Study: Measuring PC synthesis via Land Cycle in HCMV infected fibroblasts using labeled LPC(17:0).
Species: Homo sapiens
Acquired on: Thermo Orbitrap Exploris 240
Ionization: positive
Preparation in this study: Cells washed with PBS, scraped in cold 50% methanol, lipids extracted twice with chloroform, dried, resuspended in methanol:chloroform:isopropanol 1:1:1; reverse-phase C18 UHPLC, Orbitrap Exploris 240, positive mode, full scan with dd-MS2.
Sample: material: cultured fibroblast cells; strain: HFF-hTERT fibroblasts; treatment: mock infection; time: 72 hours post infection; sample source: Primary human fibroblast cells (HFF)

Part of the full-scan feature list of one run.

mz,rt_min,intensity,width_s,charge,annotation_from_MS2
896.769,11.47,9.4e6,7,1,TG 54:6; C57H98O6 [M+NH4]+
980.863,11.47,4.9e6,9,1,
901.724,11.47,2.2e6,8,1,C57H98O6 [M+Na]+
820.738,11.47,1.8e6,9,1,TG 48:2; C51H94O6 [M+NH4]+
904.831,11.47,1.2e6,10,1,
966.847,11.47,1.1e6,10,1,
938.815,11.47,6.4e5,9,1,
892.831,11.55,7.5e5,6,1,
808.738,11.57,9.5e5,7,1,
851.709,11.57,7.3e5,12,-,
846.753,11.58,2.8e6,11,-,TG 50:3; C53H96O6 [M+NH4]+
930.847,11.58,1.7e6,11,1,
858.753,11.59,9.5e5,12,1,TG 51:4; C54H96O6 [M+NH4]+
847.757,11.62,1.6e6,12,-,
834.753,11.68,2.9e6,9,1,TG 49:2; C52H96O6 [M+NH4]+
942.847,11.68,9.6e5,14,1,
839.708,11.68,7.7e5,8,1,
872.769,11.69,8.2e6,7,1,
956.863,11.69,3.9e6,8,1,
877.724,11.69,1.8e6,7,1,
796.738,11.69,7.9e5,5,1,TG 46:0; C49H94O6 [M+NH4]+
918.847,11.70,1.6e6,9,1,
714.618,11.73,3.7e6,4,1,CE 22:6; C49H76O2 [M+NH4]+
798.711,11.73,2.9e6,4,1,
719.573,11.73,2.0e6,5,1,
968.863,11.74,1.3e6,9,1,
884.769,11.74,9.6e5,9,1,TG 53:5; C56H98O6 [M+NH4]+
827.709,11.77,8.2e5,7,1,
898.784,11.79,1.0e7,8,1,TG 54:5; C57H100O6 [M+NH4]+
982.878,11.79,4.6e6,9,1,
822.753,11.79,3.2e6,7,1,TG 48:1; C51H96O6 [M+NH4]+
903.740,11.79,2.3e6,7,1,
906.847,11.79,1.8e6,7,1,
860.769,11.80,6.0e6,11,1,TG 51:3; C54H98O6 [M+NH4]+
865.724,11.80,1.4e6,10,1,
645.558,11.81,1.6e6,5,1,
724.696,11.81,6.5e5,5,1,
369.351,11.83,1.7e6,6,1,
865.800,11.83,1.2e6,11,1,
944.863,11.84,3.7e6,11,1,
690.618,11.84,8.4e5,5,1,
949.894,11.84,7.1e5,12,1,
695.573,11.84,6.4e5,5,1,
774.711,11.85,1.0e6,4,1,
848.769,11.91,1.1e7,8,1,TG 50:2; C53H98O6 [M+NH4]+
932.862,11.91,6.2e6,8,1,
853.724,11.91,2.6e6,8,1,
853.800,11.91,1.6e6,8,1,
937.894,11.91,9.3e5,8,1,
810.753,11.91,8.2e5,5,1,
890.816,11.91,7.7e5,8,-,
716.633,11.92,9.4e5,5,1,
891.817,11.92,7.4e5,16,-,
800.727,11.92,6.7e5,4,1,
886.784,11.94,1.9e6,16,1,TG 53:4; C56H100O6 [M+NH4]+
671.573,11.95,1.4e6,5,1,
666.618,11.95,1.4e6,5,1,
750.711,11.95,1.0e6,5,1,
958.878,11.98,7.6e6,10,1,
916.831,11.98,9.0e5,10,1,
963.910,11.98,7.4e5,11,1,
841.800,11.98,7.3e5,7,1,
874.784,11.99,1.5e7,9,1,
836.769,11.99,3.9e6,7,1,TG 49:1; C52H98O6 [M+NH4]+
879.740,11.99,3.5e6,8,1,
920.862,11.99,2.1e6,7,1,
879.816,11.99,1.6e6,11,1,
841.724,12.01,8.8e5,7,1,
895.714,12.01,7.7e5,7,1,
970.878,12.06,1.8e6,8,1,
867.816,12.07,4.2e6,8,1,
951.910,12.07,2.3e6,8,1,
659.573,12.07,6.4e5,5,1,
921.729,12.07,6.4e5,7,1,
862.784,12.09,1.4e7,8,1,
900.800,12.09,1.2e7,7,1,
984.894,12.09,5.5e6,7,1,
905.755,12.09,2.6e6,8,1,
942.847,12.09,7.5e5,8,1,
904.831,12.10,1.1e6,8,1,
946.878,12.11,7.9e6,8,1,
867.740,12.11,3.0e6,8,1,
824.769,12.11,2.9e6,5,1,
908.862,12.11,1.8e6,5,1,C57H114NO6+
883.714,12.13,6.4e5,8,-,
912.800,12.14,1.0e6,9,1,C58H106NO6+
972.894,12.18,3.1e6,10,1,
893.755,12.18,1.3e6,9,1,
855.816,12.20,1.5e6,7,1,
939.910,12.20,8.9e5,7,1,
850.784,12.21,1.3e7,7,1,
934.878,12.21,6.8e6,7,1,
888.800,12.21,6.4e6,9,1,TG 53:3; C56H102O6 [M+NH4]+
855.740,12.21,3.0e6,7,1,
893.832,12.21,1.8e6,8,1,
920.863,12.21,1.4e6,7,1,
892.831,12.21,7.7e5,7,-,
647.573,12.22,2.1e6,5,1,
726.712,12.22,6.8e5,4,1,
965.925,12.28,2.5e6,7,1,
886.786,12.28,9.3e5,7,1,
960.894,12.29,1.3e7,7,1,
881.831,12.29,5.2e6,7,1,
881.755,12.29,5.0e6,7,1,
918.847,12.29,1.6e6,7,1,
876.800,12.31,2.9e7,7,1,TG 52:2; C55H102O6 [M+NH4]+
369.351,12.31,7.2e6,5,1,
673.589,12.31,5.9e6,6,1,
668.634,12.31,5.5e6,4,1,
752.727,12.31,3.7e6,6,1,
1324.189,12.31,1.3e6,4,1,
1319.234,12.31,1.2e6,4,1,C90H160NO4+
897.729,12.31,1.1e6,7,1,
838.784,12.33,2.6e6,5,1,TG 49:0; C52H100O6 [M+NH4]+
922.878,12.33,1.3e6,6,1,
914.815,12.37,1.2e6,14,1,TG 55:4; C58H104O6 [M+NH4]+
926.815,12.37,8.2e5,13,-,TG 56:5; C59H104O6 [M+NH4]+
902.816,12.39,1.5e7,7,1,
986.910,12.39,7.6e6,7,1,
907.771,12.39,3.0e6,7,1,
944.863,12.39,1.1e6,7,1,
923.745,12.39,6.6e5,7,1,
869.831,12.40,3.8e6,5,1,
953.925,12.40,2.1e6,6,1,
864.800,12.42,1.3e7,7,1,TG 51:1; C54H102O6 [M+NH4]+
907.848,12.42,1.2e6,8,1,
948.894,12.43,7.7e6,7,1,
869.755,12.43,3.0e6,7,1,
934.878,12.43,1.6e6,7,1,
906.847,12.43,8.4e5,7,-,
661.589,12.47,7.1e5,4,1,
895.847,12.50,2.5e6,7,1,
979.941,12.50,1.4e6,7,1,
932.863,12.50,6.5e5,8,1,
890.816,12.51,9.1e6,7,1,
974.910,12.51,5.1e6,7,1,
895.771,12.51,2.1e6,7,1,
852.800,12.55,6.1e6,5,1,
936.894,12.55,4.0e6,5,1,
857.755,12.55,1.4e6,5,1,
928.831,12.55,9.1e5,12,1,TG 56:4; C59H106O6 [M+NH4]+
922.879,12.55,7.7e5,4,1,
883.847,12.62,2.3e6,5,1,
916.831,12.62,1.3e6,9,1,
967.941,12.62,1.3e6,5,1,
1000.925,12.62,8.0e5,7,1,
878.816,12.63,1.2e7,6,1,TG 52:1; C55H104O6 [M+NH4]+
962.910,12.63,7.6e6,5,1,
883.771,12.63,3.1e6,6,1,
948.894,12.63,1.6e6,5,1,
920.863,12.63,9.7e5,5,1,
904.831,12.72,5.4e6,7,1,TG 54:2; C57H106O6 [M+NH4]+
909.787,12.72,1.4e6,7,1,
675.604,12.72,7.8e5,5,1,
988.925,12.73,2.8e6,7,1,
909.863,12.73,6.9e5,7,-,
866.816,12.76,4.3e6,5,1,
950.910,12.76,3.0e6,5,1,
871.771,12.76,1.0e6,5,1,
936.894,12.76,6.7e5,5,1,
930.847,12.79,1.1e6,9,1,
836.805,12.81,7.3e5,7,1,
920.899,12.83,6.3e5,7,1,
892.831,12.84,2.5e6,5,1,
976.925,12.84,1.7e6,5,1,
918.847,12.92,8.4e5,7,1,TG 55:2; C58H108O6 [M+NH4]+
880.832,12.95,1.9e6,6,1,TG 52:0; C55H106O6 [M+NH4]+
964.926,12.95,1.3e6,5,1,
934.914,13.02,7.3e5,7,1,
850.821,13.02,7.3e5,7,1,
906.847,13.03,1.5e6,6,1,TG 54:1; C57H108O6 [M+NH4]+
990.941,13.03,1.1e6,5,1,
932.863,13.11,7.8e5,7,1,C59H114NO6+
908.863,13.35,1.1e6,5,1,TG 54:0; C57H110O6 [M+NH4]+
992.957,13.35,8.0e5,4,1,
413.266,15.92,9.5e5,850,-,
209.117,16.51,6.6e5,22,-,
423.214,16.82,6.4e5,589,-,
209.117,16.90,6.8e5,22,-,
441.225,17.14,1.4e6,500,-,
209.117,17.32,6.9e5,25,-,
489.225,17.38,8.4e5,480,-,
209.117,17.51,7.2e5,7,-,
381.167,17.65,6.8e5,488,-,
209.117,17.77,7.4e5,16,-,
399.178,17.79,2.4e6,484,-,
394.222,17.79,1.4e6,608,-,
436.269,17.79,8.8e5,644,-,
376.212,17.88,1.1e6,678,1,
358.201,17.93,1.0e6,839,-,
492.405,17.98,2.3e6,683,-,
209.117,18.01,7.3e5,10,1,
209.117,18.17,7.5e5,19,-,
209.117,18.50,7.3e5,16,-,
209.117,18.93,7.5e5,31,-,
209.117,19.23,6.6e5,5,-,
209.117,19.50,6.9e5,28,-,
209.117,19.82,6.7e5,5,-,
209.117,19.86,6.8e5,17,-,
209.117,20.23,6.5e5,8,-,
